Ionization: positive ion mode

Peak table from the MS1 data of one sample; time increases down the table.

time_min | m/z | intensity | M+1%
7.69 | 577.519 | 4.1e3 | 51
7.69 | 641.378 | 4.0e3 | 37
7.69 | 824.551 | 4.0e3 | -
7.69 | 207.175 | 3.9e3 | -
7.69 | 709.372 | 3.8e3 | 35
7.69 | 147.116 | 3.8e3 | -
7.69 | 149.130 | 3.7e3 | -
7.69 | 163.147 | 3.6e3 | -
7.69 | 133.101 | 3.6e3 | -
7.69 | 711.541 | 3.2e3 | -
7.70 | 546.486 | 8.1e3 | 36
7.70 | 793.547 | 6.1e3 | -
7.70 | 335.161 | 5.6e3 | 23
7.70 | 483.349 | 3.2e3 | -
7.71 | 457.349 | 4.0e3 | 32
7.71 | 362.243 | 3.5e3 | -
7.71 | 282.277 | 5.2e3 | -
7.71 | 713.446 | 4.6e3 | -
7.72 | 441.252 | 7.9e3 | 21
7.72 | 379.279 | 5.3e3 | -
7.72 | 425.279 | 3.5e3 | -
7.72 | 247.241 | 9.2e3 | 19
7.73 | 538.343 | 6.5e3 | -
7.73 | 429.297 | 5.0e3 | 25
7.73 | 363.266 | 4.1e3 | -
7.73 | 401.279 | 3.8e3 | -
7.73 | 494.317 | 6.4e3 | -
7.73 | 649.468 | 4.4e3 | 35
7.73 | 401.285 | 3.8e3 | -
7.74 | 415.236 | 2.0e4 | 21
7.74 | 353.264 | 1.5e4 | -
7.74 | 350.258 | 5.9e3 | 44
7.74 | 205.633 | 4.8e3 | 27
7.74 | 388.288 | 4.2e3 | -
7.74 | 185.115 | 6.6e3 | -
7.74 | 399.257 | 4.9e3 | -
7.75 | 354.284 | 5.4e3 | -
7.78 | 229.142 | 4.5e3 | -
7.78 | 383.279 | 3.3e3 | -
7.78 | 411.309 | 3.3e3 | -
